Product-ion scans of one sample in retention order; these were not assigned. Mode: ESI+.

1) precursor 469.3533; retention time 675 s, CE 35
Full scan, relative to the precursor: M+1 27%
strong (>30%): 422.933 451.086
medium (5-30%): 279.116 302.752 321.020 325.146 334.901 354.083 376.762 378.803 424.328 429.933 453.307 459.669

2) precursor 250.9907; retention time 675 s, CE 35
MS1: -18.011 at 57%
strong (>30%): 208.879 232.931 234.886
medium (5-30%): 116.135 136.116 172.962 174.115 175.194 180.021 205.122 207.124 210.008 223.013 243.012

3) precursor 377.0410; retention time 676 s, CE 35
strong (>30%): 308.042 308.970

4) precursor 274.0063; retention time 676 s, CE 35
strong (>30%): 212.110 227.999 233.003 246.099 255.818
medium (5-30%): 143.144 193.221 202.201 210.127 214.033 215.198 217.185 243.956 250.895

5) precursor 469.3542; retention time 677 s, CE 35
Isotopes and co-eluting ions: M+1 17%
strong (>30%): 376.956 422.948 427.659 451.009 451.866
medium (5-30%): 363.081 365.404 371.076 379.725 389.810 425.451 432.915 441.340 452.842

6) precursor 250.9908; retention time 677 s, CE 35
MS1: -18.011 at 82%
strong (>30%): 174.041 233.046 234.940
medium (5-30%): 115.135 136.147 173.082 180.116 205.043 207.084 209.081 210.031 223.047 232.056 242.226

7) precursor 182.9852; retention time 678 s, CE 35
strong (>30%): 141.940

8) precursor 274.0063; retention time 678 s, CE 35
strong (>30%): 217.175 228.041 232.841 246.096 255.183 256.070 257.291
medium (5-30%): 135.118 189.243 190.199 209.988 229.886 238.143 258.974

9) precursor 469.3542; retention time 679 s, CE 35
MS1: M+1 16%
strong (>30%): 422.953
medium (5-30%): 321.112 334.981 379.249 381.715 409.493 431.439 441.982 445.022 447.330 448.485 451.001 453.072 465.768

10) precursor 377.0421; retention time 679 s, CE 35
strong (>30%): 308.986
medium (5-30%): 307.966

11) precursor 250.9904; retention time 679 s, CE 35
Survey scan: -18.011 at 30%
strong (>30%): 232.998 234.840
medium (5-30%): 122.163 136.118 173.173 174.082 180.133 205.079 207.042 208.878 210.015 222.951 232.246 243.033

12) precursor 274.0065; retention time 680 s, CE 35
strong (>30%): 203.052 212.017 217.264 228.152 230.072 246.116 255.236 256.119 259.093
medium (5-30%): 210.073 216.098 218.122 251.073 265.084

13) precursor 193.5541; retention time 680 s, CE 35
strong (>30%): 147.062 149.090 151.930 175.060 175.912 176.960 178.003
medium (5-30%): 133.059 150.001 151.084 153.005 161.179 165.124 178.998

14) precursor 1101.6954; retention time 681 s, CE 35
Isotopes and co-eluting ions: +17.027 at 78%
strong (>30%): 665.257 666.362
medium (5-30%): 339.377 485.264 486.220 487.194 647.290 648.247 892.802 893.622 971.388 989.413 1044.591 1084.677

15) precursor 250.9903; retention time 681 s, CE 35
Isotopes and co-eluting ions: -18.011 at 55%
strong (>30%): 174.085 210.013 232.981 235.016
medium (5-30%): 122.145 136.141 172.976 180.110 205.157 207.058 209.046 223.055 232.098 234.225

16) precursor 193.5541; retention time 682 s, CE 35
strong (>30%): 146.993 149.026 152.033 175.033 175.930 176.963 177.920
medium (5-30%): 133.169 150.060 151.182 152.954 161.197 165.065 178.943

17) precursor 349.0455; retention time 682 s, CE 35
strong (>30%): 303.116
medium (5-30%): 136.168 137.100 232.055 232.947 244.111 247.201 258.867 261.134 302.148 303.907 305.054 319.209 331.124

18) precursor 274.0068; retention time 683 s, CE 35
strong (>30%): 203.193 212.254 217.247 228.045 230.202 246.200 251.054 255.300 256.115
medium (5-30%): 145.177 171.837 210.189 213.172 226.030

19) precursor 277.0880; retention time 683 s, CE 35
strong (>30%): 189.139 217.031 231.083 235.214 259.106
medium (5-30%): 155.006 171.097 175.122 187.115 199.097 201.070 204.967 207.191 211.009

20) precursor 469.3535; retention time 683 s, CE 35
strong (>30%): 423.028
medium (5-30%): 276.057 320.916 333.035 376.981 378.159 382.094 424.060 437.124 451.015 453.520
weak (<5%): 321.966 379.062 439.209

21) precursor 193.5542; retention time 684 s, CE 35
strong (>30%): 147.038 149.057 152.006 165.185 175.102 176.027 176.995 177.999
medium (5-30%): 135.058 137.112 150.013 153.067 161.016 178.859

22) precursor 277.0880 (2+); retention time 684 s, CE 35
strong (>30%): 187.110 189.052 211.061 217.086 231.090 235.158 259.170
medium (5-30%): 129.043 154.964 199.012 201.055 205.019 207.110 212.989

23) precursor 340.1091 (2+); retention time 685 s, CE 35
strong (>30%): 235.891 316.993 471.067
medium (5-30%): 144.987 163.012 191.953 209.023 212.924 295.946 425.024 470.431
weak (<5%): 127.039 293.985 364.932

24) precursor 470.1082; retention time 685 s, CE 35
strong (>30%): 423.975
medium (5-30%): 276.045 377.977
weak (<5%): 322.020 335.882 360.076

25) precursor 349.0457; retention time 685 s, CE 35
strong (>30%): 137.132 231.915 247.146 283.150 302.926 303.920 331.088
medium (5-30%): 136.133 172.091 205.013 244.254 261.106 285.046 289.102

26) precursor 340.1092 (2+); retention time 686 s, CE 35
strong (>30%): 235.899 316.962 471.040
medium (5-30%): 145.088 163.071 208.915 212.882 295.862 424.902
weak (<5%): 127.164 162.455 192.192 293.976 365.001

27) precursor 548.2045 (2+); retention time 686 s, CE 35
strong (>30%): 396.477 399.906 421.245 499.518 501.958 502.664 512.366 521.220 529.989 531.205 567.243 584.675 594.515 682.917

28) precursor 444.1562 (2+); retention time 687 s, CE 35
strong (>30%): 339.956
medium (5-30%): 236.049 471.070
weak (<5%): 317.029 340.568 424.953

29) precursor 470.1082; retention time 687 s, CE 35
strong (>30%): 423.990
medium (5-30%): 275.977 378.088
weak (<5%): 322.029 335.861 360.085 387.843

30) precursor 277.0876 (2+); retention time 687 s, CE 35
strong (>30%): 189.007 211.026 217.053 231.132 235.171
medium (5-30%): 129.125 175.047 186.988 198.951 204.928 233.151 248.981 254.054 258.958

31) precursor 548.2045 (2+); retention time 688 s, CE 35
strong (>30%): 386.348 399.313 416.289 461.240 476.891 493.172 502.108 511.301 522.619 536.698 584.697 603.404 682.789 708.321

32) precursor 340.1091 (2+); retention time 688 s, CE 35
strong (>30%): 235.906 316.945 424.954 471.183
medium (5-30%): 145.036 163.001 208.895 212.971 295.996 470.528
weak (<5%): 127.091 192.144 294.018 364.882

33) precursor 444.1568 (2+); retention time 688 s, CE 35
strong (>30%): 339.968
medium (5-30%): 235.978 340.655 471.117
weak (<5%): 316.913 425.109

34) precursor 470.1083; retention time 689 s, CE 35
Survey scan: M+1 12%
strong (>30%): 423.934
medium (5-30%): 275.973 378.012
weak (<5%): 322.015 335.872 360.077

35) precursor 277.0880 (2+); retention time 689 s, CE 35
strong (>30%): 210.965 217.033 231.096 235.178
medium (5-30%): 129.103 154.983 174.968 187.081 189.170 199.045 201.013 205.007 259.121 261.273

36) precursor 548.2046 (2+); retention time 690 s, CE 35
strong (>30%): 399.115 414.201 451.634 484.391 493.165 501.994 524.978 536.594 538.526
medium (5-30%): 462.632 482.966 593.309 623.904 656.011

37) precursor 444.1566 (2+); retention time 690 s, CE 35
strong (>30%): 339.950
medium (5-30%): 236.022 471.083
weak (<5%): 316.917 340.841 425.214

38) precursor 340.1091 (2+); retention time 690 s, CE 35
strong (>30%): 235.875 316.958 471.095
medium (5-30%): 145.077 162.911 208.877 212.853 295.926 424.982
weak (<5%): 127.082 192.094 294.106 364.972 424.357

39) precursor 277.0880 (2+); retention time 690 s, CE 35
strong (>30%): 187.046 189.143 210.976 216.999 231.087 235.180 259.042
medium (5-30%): 143.144 155.026 171.053 175.042 198.896 201.110 205.106

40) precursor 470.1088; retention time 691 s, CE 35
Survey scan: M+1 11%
strong (>30%): 424.012
medium (5-30%): 276.110 360.056 378.000
weak (<5%): 321.997 335.840 387.958

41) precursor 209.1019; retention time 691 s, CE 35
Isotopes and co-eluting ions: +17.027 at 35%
strong (>30%): 191.059 192.023 193.031
medium (5-30%): 153.128 163.115 181.037 195.004
weak (<5%): 149.127 165.211 167.142 172.996 177.042

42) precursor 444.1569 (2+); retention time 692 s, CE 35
strong (>30%): 339.900
medium (5-30%): 235.959 471.010
weak (<5%): 212.915 317.052 340.884 429.103

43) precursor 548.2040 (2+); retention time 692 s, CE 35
strong (>30%): 405.535 451.971 501.733 507.747 530.000 737.663
medium (5-30%): 400.143 408.171 418.247 443.453 473.631 484.425 520.306 521.845

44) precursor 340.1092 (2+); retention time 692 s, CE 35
strong (>30%): 235.889 316.956 424.963 471.180
medium (5-30%): 144.958 163.037 208.925 212.926 295.876 470.574
weak (<5%): 127.059 192.099 294.002 365.046

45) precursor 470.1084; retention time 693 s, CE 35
strong (>30%): 424.007
medium (5-30%): 276.009 377.970
weak (<5%): 322.040 335.813 360.144 387.975

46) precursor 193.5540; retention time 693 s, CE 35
strong (>30%): 146.991 148.932 175.096 175.987 176.999 177.973
medium (5-30%): 133.155 137.080 149.935 151.119 152.040 153.004 161.109 165.139

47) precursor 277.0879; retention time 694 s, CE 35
strong (>30%): 189.074 204.987 231.107 235.141 259.182
medium (5-30%): 129.125 153.077 155.043 171.033 187.117 199.093 211.098 213.058 217.054

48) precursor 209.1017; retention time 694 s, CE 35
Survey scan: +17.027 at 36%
strong (>30%): 191.044 192.083 193.103
medium (5-30%): 153.109 163.052 181.092
weak (<5%): 148.990 151.197 165.089 166.943 168.015 173.170 195.097 199.891

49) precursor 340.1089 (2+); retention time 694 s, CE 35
strong (>30%): 235.886 316.914 471.125
medium (5-30%): 145.024 163.001 208.920 212.925 295.914 424.925
weak (<5%): 127.120 191.931 294.155 324.942 364.816

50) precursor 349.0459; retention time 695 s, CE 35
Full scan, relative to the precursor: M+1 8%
strong (>30%): 303.094 331.136
medium (5-30%): 135.990 232.018 232.897 247.109 249.852 258.886 260.121 261.199 304.013 305.022 307.856
weak (<5%): 276.866

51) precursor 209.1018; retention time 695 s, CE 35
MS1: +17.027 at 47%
strong (>30%): 191.061 192.067 193.019
medium (5-30%): 152.946 163.074
weak (<5%): 150.055 180.226 181.112 188.180 194.099 195.022

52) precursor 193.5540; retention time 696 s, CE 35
strong (>30%): 146.911 149.081 152.040 175.081 175.918 177.002 177.968
medium (5-30%): 114.060 117.097 137.075 150.131 152.910 165.067 178.910

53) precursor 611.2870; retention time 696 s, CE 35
strong (>30%): 397.207 398.238 448.187 449.192 578.243
medium (5-30%): 195.098 236.188 366.204 368.191 369.264 399.296 437.169 450.241 579.372

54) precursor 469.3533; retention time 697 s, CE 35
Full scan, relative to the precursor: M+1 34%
strong (>30%): 371.282 376.901 423.035 424.048 450.929
medium (5-30%): 333.153 334.108 335.007 353.004 381.176 382.013 399.846 415.387 451.780

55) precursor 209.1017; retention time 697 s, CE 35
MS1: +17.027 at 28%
strong (>30%): 191.005 191.990 193.044
medium (5-30%): 153.129 163.170
weak (<5%): 150.106 168.012 181.133 194.987

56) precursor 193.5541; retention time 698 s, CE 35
strong (>30%): 149.094 152.010 175.051 175.940 176.966 177.981
medium (5-30%): 114.117 133.094 147.008 149.947 152.985 161.151 165.023 178.902

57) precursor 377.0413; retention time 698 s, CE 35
strong (>30%): 307.955 309.059

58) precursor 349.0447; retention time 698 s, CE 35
strong (>30%): 232.042 303.149 331.009
medium (5-30%): 136.146 137.159 233.117 242.825 243.988 249.993 259.152 276.884 302.370 304.024 307.991

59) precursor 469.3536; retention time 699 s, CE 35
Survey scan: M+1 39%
strong (>30%): 335.133 422.966 427.860 450.955 460.323
medium (5-30%): 276.983 369.824 376.980 382.137 423.928 438.968 451.806 452.890 453.939

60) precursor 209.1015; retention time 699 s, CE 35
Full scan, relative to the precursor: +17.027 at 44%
strong (>30%): 191.053 192.066 193.033
medium (5-30%): 153.163 163.137
weak (<5%): 139.117 150.078 168.075 177.037 181.191 195.082

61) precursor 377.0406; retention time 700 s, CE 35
strong (>30%): 308.031 308.997

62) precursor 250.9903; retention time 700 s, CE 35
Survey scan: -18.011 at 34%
strong (>30%): 232.969 234.928
medium (5-30%): 136.095 173.209 174.121 180.115 204.983 207.070 208.193 208.899 210.014 232.140 241.030 243.124

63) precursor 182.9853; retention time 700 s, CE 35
strong (>30%): 141.974
medium (5-30%): 165.062 166.053
weak (<5%): 136.144 137.128

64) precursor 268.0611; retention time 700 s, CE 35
strong (>30%): 136.117 227.159 239.997 252.936
medium (5-30%): 201.909 203.961 211.145 212.126 222.197 231.166 244.954 249.295 250.107 251.989

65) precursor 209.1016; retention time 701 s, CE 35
strong (>30%): 191.087 192.025 192.983
medium (5-30%): 153.131 163.056 181.037
weak (<5%): 150.148 165.167 168.046 173.135 195.000

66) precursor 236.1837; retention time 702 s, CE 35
strong (>30%): 86.115 166.181
medium (5-30%): 151.084

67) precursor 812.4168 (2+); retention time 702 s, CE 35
strong (>30%): 681.049 737.214
medium (5-30%): 666.731 680.207 723.604 738.076 789.017 794.134 802.723 1067.499 1165.495 1166.556 1223.599
weak (<5%): 1066.515

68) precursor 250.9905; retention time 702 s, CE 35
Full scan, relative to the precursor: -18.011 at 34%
strong (>30%): 233.051 234.941
medium (5-30%): 136.148 174.204 180.117 205.135 207.139 208.978 210.010 223.072 227.097 228.061 232.099 241.171

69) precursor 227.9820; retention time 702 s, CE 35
strong (>30%): 186.994
medium (5-30%): 155.956 166.039 182.022 184.065 200.129 205.200 210.062
weak (<5%): 102.113 121.107 154.052 180.080 193.133 211.084

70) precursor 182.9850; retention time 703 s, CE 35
strong (>30%): 142.108
medium (5-30%): 165.050 166.039
weak (<5%): 136.175

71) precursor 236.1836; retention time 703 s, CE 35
strong (>30%): 166.060
medium (5-30%): 151.124 221.207
weak (<5%): 180.175 190.079 195.069 218.034

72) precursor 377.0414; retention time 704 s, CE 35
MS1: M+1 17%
strong (>30%): 308.028 308.991

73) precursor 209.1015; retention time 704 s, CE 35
strong (>30%): 191.068 192.085 193.014
medium (5-30%): 153.024 181.194
weak (<5%): 150.081 151.180 163.011 165.110 177.153 195.087

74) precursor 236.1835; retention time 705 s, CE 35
strong (>30%): 166.096
medium (5-30%): 151.186 221.136
weak (<5%): 180.137 189.997 194.955 218.095

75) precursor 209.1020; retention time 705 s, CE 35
strong (>30%): 191.053 192.097 193.011
medium (5-30%): 153.134 163.046 180.894
weak (<5%): 149.082 150.180 167.195 168.116 177.186 187.995 199.843

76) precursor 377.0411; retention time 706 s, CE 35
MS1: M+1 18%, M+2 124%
strong (>30%): 307.966 308.973

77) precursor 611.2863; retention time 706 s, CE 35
strong (>30%): 397.224 398.225 448.180 449.183
medium (5-30%): 195.071 196.179 366.223 368.166 369.287 399.218 437.194 450.208 578.314 579.353

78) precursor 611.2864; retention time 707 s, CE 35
strong (>30%): 397.253 398.264 448.213 449.189 578.282
medium (5-30%): 195.158 366.224 368.212 369.207 399.272 436.213 437.146 450.188 579.301

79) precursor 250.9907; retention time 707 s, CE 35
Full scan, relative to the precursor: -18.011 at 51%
strong (>30%): 233.027 234.954
medium (5-30%): 136.142 173.089 174.121 175.128 180.064 205.146 207.011 209.109 210.053 223.034 232.005 243.210

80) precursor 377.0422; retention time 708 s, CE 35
strong (>30%): 308.004 309.077

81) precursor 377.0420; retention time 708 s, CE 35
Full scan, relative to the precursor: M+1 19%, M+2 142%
strong (>30%): 307.974 309.057

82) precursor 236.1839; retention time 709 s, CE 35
strong (>30%): 166.093
medium (5-30%): 218.188
weak (<5%): 179.042 190.061 195.082 220.967

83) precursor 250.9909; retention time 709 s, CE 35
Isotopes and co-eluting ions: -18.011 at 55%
strong (>30%): 209.956 232.955 234.879
medium (5-30%): 136.168 172.911 174.090 176.028 180.057 205.153 207.037 222.968 232.074 240.937 243.042

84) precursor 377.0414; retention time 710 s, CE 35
strong (>30%): 308.030 308.963

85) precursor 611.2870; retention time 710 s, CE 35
strong (>30%): 397.215 398.223 448.246 449.202
medium (5-30%): 195.108 196.162 365.234 366.158 369.177 399.210 437.170 450.189 578.265 579.297

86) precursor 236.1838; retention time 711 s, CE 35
strong (>30%): 86.095 87.112 166.176
weak (<5%): 151.076 218.174 221.168

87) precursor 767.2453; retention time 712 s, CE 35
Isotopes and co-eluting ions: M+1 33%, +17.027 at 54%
strong (>30%): 309.132 414.882 484.773 500.210 573.455 635.182 644.370 649.914 679.290 691.764 701.037 705.301 724.710 749.188

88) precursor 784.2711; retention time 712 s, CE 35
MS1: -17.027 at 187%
strong (>30%): 261.022 473.319 634.926 642.906 652.979 701.417 737.745 740.575 770.105
medium (5-30%): 314.188 325.153 474.316 693.131 766.814

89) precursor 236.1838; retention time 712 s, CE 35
strong (>30%): 86.108 87.087 166.197
weak (<5%): 151.140 221.145

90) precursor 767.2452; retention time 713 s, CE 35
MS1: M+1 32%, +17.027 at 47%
strong (>30%): 351.225 459.099 495.330 556.750 581.254 634.785 635.399 692.618 721.142
medium (5-30%): 329.030 522.993 614.838 620.209 748.834

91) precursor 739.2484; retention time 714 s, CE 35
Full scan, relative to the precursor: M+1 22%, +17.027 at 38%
strong (>30%): 324.942 366.091 416.759 474.979 576.065 591.173 606.513 609.669 702.777 724.002 724.837
medium (5-30%): 254.970 355.012 693.072

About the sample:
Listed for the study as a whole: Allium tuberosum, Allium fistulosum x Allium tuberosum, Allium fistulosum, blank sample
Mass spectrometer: LTQ-FT (Thermo Fisher Scientific)
Sample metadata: cultivar: Nakamidori; organism: Allium fistulosum x Allium tuberosum; tissue: leaf
Data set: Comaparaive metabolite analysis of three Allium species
